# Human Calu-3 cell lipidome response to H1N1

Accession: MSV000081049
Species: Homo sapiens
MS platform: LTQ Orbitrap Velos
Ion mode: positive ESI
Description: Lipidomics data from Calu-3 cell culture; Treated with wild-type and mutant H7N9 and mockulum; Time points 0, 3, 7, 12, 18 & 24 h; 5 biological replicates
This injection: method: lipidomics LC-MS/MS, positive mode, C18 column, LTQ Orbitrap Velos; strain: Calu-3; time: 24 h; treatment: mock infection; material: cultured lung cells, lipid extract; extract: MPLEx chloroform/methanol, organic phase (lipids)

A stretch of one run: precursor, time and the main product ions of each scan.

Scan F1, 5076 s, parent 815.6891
faint, 0-10%: [208.048; 393.441; 505.205; 564.561; 630.784; 633.939; 730.519; 741.802; 771.556; 780.039; 810.588]
moderate, 10-30%: [559.417; 573.705; 755.474; 756.744; 798.552]
intense, 30-100%: [184.057; 797.542]

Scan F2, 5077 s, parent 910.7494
moderate, 10-30%: [599.603; 625.484; 626.697; 627.662; 629.450; 642.530; 654.537; 823.631; 876.893; 891.912; 893.529]
intense, 30-100%: [184.084; 628.598; 825.676; 850.965; 851.810; 852.809; 892.849]

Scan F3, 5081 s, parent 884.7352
faint, 0-10%: [504.366; 538.641; 600.170; 601.377; 616.581; 618.697; 628.440; 698.379; 701.713; 799.837; 824.685; 842.513; 848.559; 867.800]
moderate, 10-30%: [825.709; 866.329]
intense, 30-100%: [183.986]

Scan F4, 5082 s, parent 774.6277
faint, 0-10%: [184.901; 407.284; 628.477; 633.566; 713.872; 732.524; 745.451; 757.554]
moderate, 10-30%: [731.512; 756.684]
intense, 30-100%: [184.015]

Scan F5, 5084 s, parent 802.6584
faint, 0-10%: [184.987; 390.375; 546.669; 560.598; 574.718; 605.908; 686.367; 744.503; 754.911; 759.719; 766.663; 771.546; 785.060]
moderate, 10-30%: [784.332]
intense, 30-100%: [184.020]

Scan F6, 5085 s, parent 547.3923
faint, 0-10%: [95.084; 109.100; 121.063; 121.100; 123.115; 133.084; 137.130; 137.999; 207.969; 221.116; 222.971; 224.976; 247.200; 248.206; 467.211]
moderate, 10-30%: [263.015]
intense, 30-100%: [193.010; 305.134]

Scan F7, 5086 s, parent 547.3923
faint, 0-10%: [375.306; 416.458; 417.282; 462.109; 488.182; 489.279; 504.172; 505.369; 538.823]
moderate, 10-30%: [323.109; 487.214; 529.525]
intense, 30-100%: [305.079; 435.214; 530.373]

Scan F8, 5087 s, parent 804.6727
faint, 0-10%: [520.317; 566.528; 591.379; 592.043; 605.729; 619.824; 631.466; 730.976; 735.132; 744.572; 746.603; 772.942; 775.417; 795.543]
moderate, 10-30%: [745.554; 786.603; 787.638]
intense, 30-100%: [184.001]

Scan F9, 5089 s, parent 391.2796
faint, 0-10%: [331.156; 374.220]
moderate, 10-30%: [113.112; 167.023; 261.038; 373.249]
intense, 30-100%: [148.975; 279.113]

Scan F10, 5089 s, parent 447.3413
faint, 0-10%: [167.032; 182.073; 206.207; 224.972; 266.004; 292.844; 294.284; 432.298]
intense, 30-100%: [149.021]

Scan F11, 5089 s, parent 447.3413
faint, 0-10%: [99.127; 148.947; 383.307; 387.359; 389.203; 390.327; 401.368; 406.277; 411.434; 430.348]
moderate, 10-30%: [429.283]
intense, 30-100%: [141.090; 289.071; 307.174]

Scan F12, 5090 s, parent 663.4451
moderate, 10-30%: [439.197; 607.382]
intense, 30-100%: [495.259; 551.320]

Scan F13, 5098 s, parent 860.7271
faint, 0-10%: [367.082; 604.334; 624.259; 675.673; 677.891; 770.580; 773.565; 802.920; 824.709; 841.978]
moderate, 10-30%: [185.050; 186.081; 800.459; 801.720; 842.708; 843.712]
intense, 30-100%: [184.007; 860.727]

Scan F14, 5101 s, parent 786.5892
faint, 0-10%: [448.451; 503.281; 520.506; 522.448; 556.610; 557.474; 603.657; 638.538; 670.128; 682.321; 729.852; 738.724; 740.697; 769.324]
moderate, 10-30%: [726.452; 727.901; 768.529]
intense, 30-100%: [183.954]

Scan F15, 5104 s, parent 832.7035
faint, 0-10%: [185.039; 577.222; 649.687; 745.665; 772.191; 773.757; 789.533; 814.685; 815.656]
intense, 30-100%: [184.092]

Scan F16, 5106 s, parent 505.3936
faint, 0-10%: [277.030; 361.120; 400.307; 419.484; 421.211; 461.366; 462.319; 464.292; 489.193; 496.265]
moderate, 10-30%: [447.147; 469.409; 477.379; 497.017]
intense, 30-100%: [445.159; 446.163; 487.332; 488.312]

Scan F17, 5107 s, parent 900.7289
faint, 0-10%: [602.972; 606.407; 622.547; 715.686; 855.684; 865.766]
moderate, 10-30%: [603.678; 621.559; 839.211; 840.699; 842.557; 864.568; 882.289; 883.218]
intense, 30-100%: [184.052; 601.612; 841.537; 883.919]

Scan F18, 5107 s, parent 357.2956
faint, 0-10%: [116.967; 135.079; 135.115; 209.076; 286.006; 296.916; 315.007; 315.168; 332.930; 339.132; 339.194]
moderate, 10-30%: [95.084; 224.975; 273.973; 287.003; 314.923; 357.294]
intense, 30-100%: [115.037]

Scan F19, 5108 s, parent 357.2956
faint, 0-10%: [247.166; 257.252; 283.057; 298.054; 301.273; 313.323; 315.976; 321.138; 322.133; 348.694]
moderate, 10-30%: [132.957; 227.074; 297.178; 315.215; 340.169]
intense, 30-100%: [115.025; 245.149; 339.271]

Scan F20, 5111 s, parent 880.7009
faint, 0-10%: [124.998]
moderate, 10-30%: [697.635; 880.706]
intense, 30-100%: [146.980; 184.070; 675.654; 821.626]

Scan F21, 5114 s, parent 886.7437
faint, 0-10%: [185.886; 478.439; 614.850; 620.839; 630.248; 801.616; 829.331; 854.981]
moderate, 10-30%: [185.040; 504.419; 618.132; 701.661; 826.573; 842.138; 868.460; 869.399; 877.348]
intense, 30-100%: [183.976]

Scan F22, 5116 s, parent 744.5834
faint, 0-10%: [504.507; 681.424; 686.112; 686.931; 701.614; 709.133; 709.790; 725.617; 727.593]
moderate, 10-30%: [684.398; 685.413; 726.566]
intense, 30-100%: [183.996; 603.568]

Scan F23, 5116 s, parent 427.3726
faint, 0-10%: [139.110; 147.063; 181.080; 185.114; 203.126; 234.109; 295.148; 300.952; 312.918; 324.319; 334.080; 353.189; 367.201; 427.370]
moderate, 10-30%: [269.207]
intense, 30-100%: [101.058; 111.043; 129.053]

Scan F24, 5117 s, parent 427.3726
faint, 0-10%: [111.059; 185.104; 297.089; 315.174; 342.199; 368.211; 384.103; 385.203; 410.317]
moderate, 10-30%: [129.059; 287.173; 367.119; 409.235]
intense, 30-100%: [269.174]

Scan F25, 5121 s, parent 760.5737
faint, 0-10%: [281.016; 504.293; 505.188; 547.430; 700.532; 702.222; 703.023; 725.603; 742.067; 742.746; 743.595]
intense, 30-100%: [183.968]

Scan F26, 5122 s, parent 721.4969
faint, 0-10%: [184.992; 533.576; 575.524; 580.734; 595.437; 617.179; 645.432; 658.130; 662.647; 663.376; 674.956; 686.006; 692.679; 698.582]
moderate, 10-30%: [661.609; 704.328]
intense, 30-100%: [183.997; 703.282]

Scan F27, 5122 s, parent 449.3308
moderate, 10-30%: [97.101; 109.100; 118.912; 120.920; 149.022; 150.025; 177.878; 264.979; 380.445; 381.788; 416.963]
intense, 30-100%: [137.998; 179.024; 207.968; 224.976; 266.002; 266.982; 304.941]

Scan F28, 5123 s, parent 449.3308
faint, 0-10%: [287.232; 290.296; 349.432; 365.448; 387.237; 403.468; 414.311]
moderate, 10-30%: [179.079; 291.192; 393.256; 406.205; 407.032; 413.675; 432.208; 440.322]
intense, 30-100%: [389.171; 391.169; 431.292]

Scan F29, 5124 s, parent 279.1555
faint, 0-10%: [123.079]
moderate, 10-30%: [95.084; 107.084; 109.100; 123.115; 137.131; 182.988; 205.971; 207.971; 218.905; 222.972; 236.999; 237.047; 261.136; 261.167; 261.218]
intense, 30-100%: [149.021; 219.036]

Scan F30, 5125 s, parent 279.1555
moderate, 10-30%: [115.051; 135.181; 151.134; 152.186; 160.149; 167.114; 195.091; 197.178; 207.170; 235.193; 244.277; 260.096; 262.041]
intense, 30-100%: [205.110; 218.888; 233.188; 243.187; 261.156]
